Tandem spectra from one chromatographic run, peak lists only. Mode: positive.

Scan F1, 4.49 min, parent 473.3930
59.0630  100.0%
116.9674  4.3%
195.0362  19.6%
237.0827  8.7%
279.0908  11.1%
413.2630  3.4%
473.3950  95.1%

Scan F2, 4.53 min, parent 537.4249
59.0615  18.2%
195.0327  1.9%
195.0470  2.8%
239.0088  2.5%
263.1295  2.0%
281.0446  3.4%
282.0475  8.6%
299.0697  2.8%
335.1335  2.2%
442.1345  2.6%
463.1806  1.8%
502.3564  3.7%
504.1000  3.7%
519.4723  2.8%
520.1368  4.7%
520.1464  1.9%
520.3911  4.7%
537.4252  100.0%

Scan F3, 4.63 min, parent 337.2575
59.0644  44.1%
174.9178  9.6%
201.0445  8.6%
201.0585  25.7%
277.0260  12.1%
279.0923  100.0%
279.1160  12.1%

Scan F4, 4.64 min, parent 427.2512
164.9861  13.7%
178.9700  1.1%
179.0021  23.6%
180.9800  4.5%
192.9807  0.7%
194.9974  6.3%
196.9756  0.8%
197.0110  1.8%
210.9917  0.8%
219.0332  0.5%
247.0643  8.9%
261.0695  1.6%
261.0873  1.7%
263.0555  2.7%
265.0731  1.8%
329.1438  3.6%
427.2507  100.0%

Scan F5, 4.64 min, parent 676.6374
303.3060  5.9%
304.3080  5.6%
321.3156  11.1%
322.3180  10.4%
338.3423  100.0%
339.3457  98.6%

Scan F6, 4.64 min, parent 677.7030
303.3083  2.6%
304.3082  5.2%
321.3149  6.5%
322.3211  9.2%
323.3224  5.1%
338.3428  51.9%
339.3442  100.0%
340.3470  54.1%

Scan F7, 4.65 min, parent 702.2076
207.0301  4.5%
223.0643  19.6%
225.0479  4.1%
267.0013  13.7%
281.0494  34.0%
297.0865  7.2%
299.0414  10.4%
341.0197  46.9%
355.0702  100.0%
364.3623  20.6%
371.1018  88.5%
429.0896  65.1%
445.1183  70.7%
503.1133  5.4%
519.1271  5.1%
519.1404  4.1%
667.1710  4.7%
702.2102  84.9%

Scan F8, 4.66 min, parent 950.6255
203.1054  1.9%
259.1692  40.9%
527.3056  1.4%
637.4197  1.0%
639.4230  1.8%
691.3602  1.4%
747.4191  2.5%
785.4563  2.2%
803.4680  7.4%
841.5246  4.8%
859.5292  10.3%
897.5885  6.5%
897.6249  1.2%
915.5917  9.7%
950.6309  100.0%

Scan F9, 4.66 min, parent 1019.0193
259.1629  2.1%
343.3458  4.0%
344.3505  100.0%
680.3480  2.5%
681.3599  3.4%
681.6844  84.2%
1019.0094  19.2%

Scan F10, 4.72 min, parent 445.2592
59.0630  8.7%
164.9835  6.9%
167.0714  2.1%
179.0015  11.5%
195.0016  3.5%
195.0413  2.3%
217.1258  2.6%
232.9879  2.4%
247.0645  8.5%
261.0775  2.8%
263.0606  3.0%
341.0295  3.9%
387.0974  2.8%
387.2622  2.2%
427.2521  100.0%
428.3700  2.7%
445.2561  8.8%

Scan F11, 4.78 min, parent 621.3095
159.0806  1.4%
213.1632  1.5%
215.1429  4.2%
223.0518  13.0%
241.0619  2.1%
241.1940  1.5%
243.1740  1.8%
271.2052  10.0%
279.1140  13.8%
297.1244  2.1%
335.1765  14.4%
397.0585  4.7%
433.1523  5.3%
453.1205  21.9%
509.1819  61.4%
565.2443  40.7%
619.3146  1.5%
621.3044  100.0%

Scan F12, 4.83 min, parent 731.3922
96.0701  2.4%
111.0546  1.4%
111.0927  59.5%
184.0751  10.0%
590.4124  2.5%
621.3364  3.7%
643.2800  4.5%
643.3074  2.7%
646.2922  2.2%
673.5402  1.8%
713.4897  7.0%
713.5733  1.8%
720.2619  1.8%
731.3911  100.0%

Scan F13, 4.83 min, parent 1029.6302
409.3299  2.3%
621.3049  9.3%
622.3091  11.3%
639.3370  4.1%
643.2872  100.0%
1029.6262  41.8%

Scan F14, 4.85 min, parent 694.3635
74.0985  2.9%
184.0716  4.9%
223.0536  3.6%
241.1878  4.5%
271.2020  2.4%
279.1176  2.0%
335.1807  5.0%
433.1511  3.1%
453.1221  2.4%
453.1335  2.4%
509.1854  23.9%
565.2461  12.0%
579.5334  33.3%
621.3080  100.0%

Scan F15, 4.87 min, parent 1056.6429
509.1844  3.2%
565.2460  6.6%
621.3077  100.0%
638.3352  31.7%
1056.6379  10.6%

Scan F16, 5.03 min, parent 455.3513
59.0638  3.7%
77.0058  1.5%
87.0321  1.6%
99.0253  0.6%
117.0373  18.4%
135.0500  0.6%
149.0197  5.2%
232.9778  2.5%
261.1062  1.8%
261.1227  2.7%
284.0039  2.8%
292.0203  2.8%
335.0544  13.2%
381.3206  14.4%
397.3242  14.7%
455.3509  100.0%

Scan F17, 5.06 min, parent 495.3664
123.0442  2.0%
125.0610  11.5%
153.0564  24.3%
301.0840  3.9%
335.3142  2.5%
363.3407  4.7%
389.3583  2.7%
390.9640  2.7%
419.3538  77.1%
433.9420  1.9%
495.3629  100.0%

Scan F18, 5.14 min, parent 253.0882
59.0634  37.3%
88.9378  2.3%
114.9521  3.2%
116.9685  75.2%
134.9803  5.8%
152.9907  3.7%
195.0366  100.0%
253.0908  9.7%

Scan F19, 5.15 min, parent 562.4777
100.1130  100.0%
195.0359  7.6%
217.0200  8.0%
269.1905  17.9%
480.3801  23.9%
480.4141  23.9%
482.4006  12.0%
502.3147  87.6%

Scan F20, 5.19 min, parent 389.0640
116.9678  27.4%
134.9783  3.9%
152.9892  2.1%
195.0358  100.0%
371.0549  20.3%
389.0680  8.0%

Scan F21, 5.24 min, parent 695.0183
236.2285  2.5%
252.2316  1.6%
253.2458  1.6%
346.0135  2.3%
448.7850  2.1%
458.4344  1.6%
474.4444  3.3%
474.4697  4.8%
474.4884  1.6%
475.4669  2.2%
492.4735  6.4%
493.4745  6.6%
579.5117  3.5%
579.5320  5.9%
580.5338  2.4%
655.4206  3.9%
665.4756  9.9%
695.0181  100.0%

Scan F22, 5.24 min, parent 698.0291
146.9777  3.5%
492.4750  5.6%
514.4585  77.1%
515.4586  13.0%
638.4487  100.0%
639.4464  39.1%
642.4866  2.1%
695.2861  6.9%

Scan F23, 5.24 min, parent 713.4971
59.0625  2.1%
124.9965  0.6%
162.9583  0.7%
184.0742  12.5%
222.0155  0.6%
416.1932  0.6%
444.1984  1.6%
444.2280  4.1%
475.2660  2.4%
503.2963  5.6%
514.4437  1.0%
654.4260  15.4%
696.5362  1.1%
697.5208  3.3%
713.4962  100.0%

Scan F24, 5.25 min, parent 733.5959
184.0736  36.0%
675.5427  100.0%
733.5884  14.7%

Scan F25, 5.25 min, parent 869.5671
184.0736  23.0%
675.5386  100.0%
869.5667  20.0%

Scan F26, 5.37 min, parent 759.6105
184.0736  29.5%
701.5587  100.0%
759.6056  15.9%

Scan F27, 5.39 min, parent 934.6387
415.1749  6.4%
471.2355  8.4%
527.3002  14.0%
563.2279  3.6%
581.2373  8.2%
583.3636  3.1%
619.2895  4.4%
637.2991  12.3%
639.4246  3.2%
675.3492  7.8%
693.3609  17.7%
731.4145  10.9%
749.4247  26.4%
787.4748  2.5%
805.4818  9.2%
843.5405  1.9%
861.5495  3.3%
934.6395  100.0%

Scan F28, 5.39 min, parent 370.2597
82.0692  1.3%
86.0968  2.3%
102.9256  0.9%
104.1045  1.5%
118.9215  3.9%
123.1206  0.9%
136.9304  2.1%
162.9460  24.7%
180.9592  5.8%
184.0751  3.9%
222.0228  5.5%
239.1421  3.4%
240.0304  4.7%
262.2514  15.9%
266.1532  1.0%
331.7220  1.5%
361.2536  27.2%
370.2582  100.0%

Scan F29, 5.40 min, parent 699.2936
184.0717  100.0%
640.4470  57.4%
697.5309  30.0%

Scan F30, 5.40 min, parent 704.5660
125.0008  0.6%
184.0740  26.3%
185.0773  10.8%
186.0785  10.4%
187.0841  0.9%
686.5479  1.3%
702.2945  0.6%
704.5664  100.0%

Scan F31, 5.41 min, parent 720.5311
100.1122  1.3%
184.0747  7.3%
185.0746  1.0%
262.2541  1.0%
280.2633  2.0%
398.1895  0.5%
461.7894  4.4%
500.4820  11.2%
518.4901  7.4%
558.4881  1.9%
636.4025  1.6%
650.4230  0.7%
654.4119  1.1%
680.4413  1.4%
690.9921  5.0%
720.5313  100.0%

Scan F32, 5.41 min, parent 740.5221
162.9556  1.7%
184.0709  2.9%
445.2084  1.3%
445.2337  0.8%
503.2776  0.9%
504.2786  0.9%
504.3008  3.1%
540.4750  11.9%
557.4547  0.9%
653.4482  2.0%
664.4418  1.5%
664.4711  6.1%
680.4356  4.7%
681.4340  12.2%
681.4724  2.6%
682.5109  1.0%
740.5162  100.0%

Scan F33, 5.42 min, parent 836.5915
184.0740  10.9%
778.5358  100.0%
836.5952  19.8%

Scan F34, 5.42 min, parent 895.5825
184.0736  19.3%
701.5567  100.0%
895.5831  14.7%

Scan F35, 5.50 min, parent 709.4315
59.0626  4.6%
184.0742  10.3%
411.0475  1.3%
495.4862  1.8%
500.4909  1.1%
515.5801  2.5%
587.0208  1.9%
594.5284  2.3%
605.0713  3.5%
650.4596  1.4%
650.5101  1.2%
651.5021  1.6%
691.5229  1.7%
709.4299  100.0%

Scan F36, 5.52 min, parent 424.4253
59.0634  100.0%
149.0226  2.0%
153.0063  3.8%
239.1502  6.3%
364.1992  11.0%
364.2584  10.6%
407.3274  4.1%
424.4298  44.5%

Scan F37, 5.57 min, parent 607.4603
59.0623  100.0%
195.0336  42.5%
217.0167  99.5%
413.2606  81.6%
413.2816  51.9%
547.3578  37.0%
547.3718  8.5%
549.3428  8.6%

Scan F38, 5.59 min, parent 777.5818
184.0732  22.0%
281.0492  2.2%
282.0536  1.3%
341.0195  1.2%
355.0697  3.5%
356.0732  3.8%
371.1013  4.1%
372.1031  3.3%
429.0864  2.1%
430.0884  1.9%
445.1204  1.6%
446.1193  2.5%
504.1089  1.6%
520.1407  1.4%
594.4585  2.9%
718.4473  1.8%
742.1957  2.1%
777.5832  100.0%

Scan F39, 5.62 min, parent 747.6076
184.0733  37.8%
689.5560  100.0%
747.6058  41.5%

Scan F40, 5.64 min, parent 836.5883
184.0732  15.1%
778.5380  100.0%
836.5875  18.7%

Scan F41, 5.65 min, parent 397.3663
59.0635  1.9%
86.0953  3.4%
97.1042  2.4%
101.0657  2.5%
149.0256  9.1%
150.0260  4.5%
183.1171  1.7%
185.0837  3.4%
217.0205  5.9%
267.1707  4.0%
277.0249  5.6%
316.1682  3.3%
338.9728  4.5%
343.1878  2.3%
343.2017  16.9%
344.2012  20.4%
380.2178  3.6%
397.3695  100.0%

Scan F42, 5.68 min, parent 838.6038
184.0731  13.0%
577.5149  3.3%
578.5217  15.2%
753.5225  4.1%
780.5519  100.0%
838.6000  19.0%

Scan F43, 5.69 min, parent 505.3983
59.0633  82.6%
59.0904  3.1%
217.0139  1.9%
445.3683  9.5%
505.3979  100.0%

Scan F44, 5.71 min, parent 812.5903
184.0730  15.0%
627.5298  2.1%
754.5351  100.0%
812.5845  21.5%

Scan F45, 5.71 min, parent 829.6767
184.0729  39.0%
185.0754  2.4%
450.2963  1.9%
451.2984  2.5%
552.5051  3.2%
600.2966  1.9%
601.2917  3.4%
646.4975  1.8%
710.4185  2.2%
730.5328  38.6%
752.5202  1.5%
769.4927  6.4%
770.4757  3.7%
771.5287  1.4%
771.5561  2.1%
811.5977  10.2%
811.6648  2.1%
829.6744  100.0%

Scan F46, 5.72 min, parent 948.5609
184.0729  10.2%
754.5325  100.0%
948.5676  22.9%

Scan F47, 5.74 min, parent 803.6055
125.0008  0.8%
184.0733  28.1%
195.0380  0.7%
219.1745  2.6%
220.1768  1.5%
253.0889  2.5%
598.4816  0.6%
609.3772  2.8%
619.4691  0.8%
620.4678  7.5%
744.4612  5.8%
745.5466  1.8%
752.5539  0.9%
780.5258  0.7%
785.5865  1.2%
786.5245  1.4%
803.6002  100.0%

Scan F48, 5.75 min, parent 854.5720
184.0735  15.4%
577.5173  88.9%
837.5464  9.9%
854.5673  100.0%

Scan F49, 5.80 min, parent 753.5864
146.9816  2.6%
184.0733  40.8%
547.4684  1.1%
548.4784  3.4%
569.4511  2.8%
570.4573  13.5%
574.5425  0.8%
693.4476  1.1%
694.4451  18.1%
735.5759  1.7%
753.5826  100.0%

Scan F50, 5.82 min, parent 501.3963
117.0370  24.8%
143.0862  2.2%
199.1142  3.9%
217.1272  2.8%
267.2706  4.3%
341.3065  41.3%
409.3468  11.7%
427.3603  6.6%
483.3842  100.0%
501.3962  10.9%

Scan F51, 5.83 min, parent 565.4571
59.0627  7.9%
116.9692  2.6%
195.0367  27.6%
268.9463  3.3%
310.9955  5.0%
329.0042  8.9%
353.0449  3.2%
371.0530  100.0%
429.3717  9.2%
489.3927  17.6%
509.1835  2.1%
565.4491  18.2%

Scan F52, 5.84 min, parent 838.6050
184.0733  13.5%
780.5512  100.0%
838.6022  15.5%

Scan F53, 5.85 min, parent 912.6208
184.0732  13.5%
603.5414  3.5%
652.5402  12.8%
718.5343  27.7%
718.5941  3.1%
854.5634  100.0%
912.6109  16.2%

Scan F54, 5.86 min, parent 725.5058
184.0731  2.5%
502.4987  2.6%
542.4911  65.5%
666.4832  100.0%

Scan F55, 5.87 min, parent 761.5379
184.0738  28.0%
703.5743  100.0%
761.5445  5.7%

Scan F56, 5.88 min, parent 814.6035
184.0742  14.6%
756.5545  100.0%
814.6049  19.0%

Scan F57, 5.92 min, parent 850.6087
184.0737  13.3%
792.5502  100.0%
850.6049  17.0%

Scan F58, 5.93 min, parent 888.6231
184.0736  8.1%
627.5305  5.6%
628.5345  31.6%
830.5667  100.0%
888.6160  20.4%

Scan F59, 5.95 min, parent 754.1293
184.0739  100.0%
185.0767  7.9%
542.4801  13.3%
543.4882  8.4%
619.4738  8.8%
620.4716  12.4%
621.4793  9.9%
666.4851  20.2%
667.4844  11.4%
667.5084  8.2%
703.5741  33.8%
704.5787  57.4%
705.5807  24.5%
725.5578  56.8%
726.5572  80.3%
727.5541  23.5%
727.5800  12.6%
744.4698  13.4%

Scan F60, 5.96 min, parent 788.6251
184.0734  24.4%
603.5328  12.8%
647.5005  6.5%
730.5388  6.3%
770.6148  1.2%
780.5539  6.9%
786.0663  0.7%
788.6246  100.0%

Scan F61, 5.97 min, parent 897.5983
184.0738  19.8%
703.5755  100.0%
897.6008  18.9%

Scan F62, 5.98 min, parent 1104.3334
184.0747  14.0%
666.4763  12.5%
701.3367  3.3%
703.5746  100.0%
704.5963  2.9%
725.5576  85.9%
726.5648  14.1%
727.5688  3.4%
779.5103  2.5%
780.5341  7.0%
780.5571  22.7%
802.5116  4.8%
802.5449  12.5%
1104.3278  32.3%

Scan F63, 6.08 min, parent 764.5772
184.0735  21.7%
623.4999  18.7%
706.5364  100.0%

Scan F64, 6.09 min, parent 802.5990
184.0741  18.6%
597.4857  2.0%
619.4691  22.6%
743.4612  20.3%
744.5535  100.0%

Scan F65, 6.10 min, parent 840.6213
184.0737  11.5%
782.5683  100.0%
840.6174  19.1%

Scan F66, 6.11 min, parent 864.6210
184.0736  11.0%
806.5682  100.0%
864.6198  16.7%

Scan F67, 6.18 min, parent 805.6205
125.0010  0.7%
184.0737  33.3%
622.4810  2.2%
745.4764  0.9%
746.4772  2.8%
769.4695  0.7%
782.5688  2.6%
787.6071  1.3%
805.6171  100.0%

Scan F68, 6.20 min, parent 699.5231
119.0858  18.6%
120.0896  5.3%
548.3980  4.2%
682.4728  100.0%

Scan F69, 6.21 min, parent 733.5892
124.9995  4.0%
184.0730  100.0%
185.0759  30.9%
731.1898  5.5%

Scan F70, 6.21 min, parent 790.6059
184.0729  21.1%
369.3506  4.0%
732.5516  100.0%
756.5532  3.7%
757.5505  2.7%

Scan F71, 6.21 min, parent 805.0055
125.0005  2.5%
184.0725  100.0%
185.0781  4.7%
186.0816  2.7%
621.4894  11.5%
745.4639  11.5%
781.5408  2.9%
782.5566  14.0%
783.5646  15.3%
783.5915  6.6%
784.5701  18.5%
785.5682  9.6%
785.6012  3.1%
786.5839  2.5%
786.6076  2.1%

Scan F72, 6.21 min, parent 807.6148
86.0979  4.6%
125.0002  10.3%
184.0728  100.0%
184.8500  4.0%
184.9627  6.2%
185.0754  35.5%
496.3392  3.4%
497.3415  4.0%
551.3289  2.5%
624.5027  3.2%
804.9753  23.4%

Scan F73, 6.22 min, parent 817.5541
184.0728  34.0%
185.0767  3.4%
645.4835  16.5%
759.5739  7.9%
769.4780  17.2%
806.5630  100.0%
807.5706  26.9%
808.5753  23.2%
809.5798  19.9%
810.5856  10.5%
811.5796  2.2%

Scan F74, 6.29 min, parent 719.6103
125.0000  2.3%
184.0733  100.0%
185.0764  31.2%
186.0775  12.2%
701.5794  3.9%
717.2892  2.0%

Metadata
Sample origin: Homo sapiens
Material: fasted plasma
Clinical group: bipolar disorder (type I)
Method: positive mode QTOF
Title: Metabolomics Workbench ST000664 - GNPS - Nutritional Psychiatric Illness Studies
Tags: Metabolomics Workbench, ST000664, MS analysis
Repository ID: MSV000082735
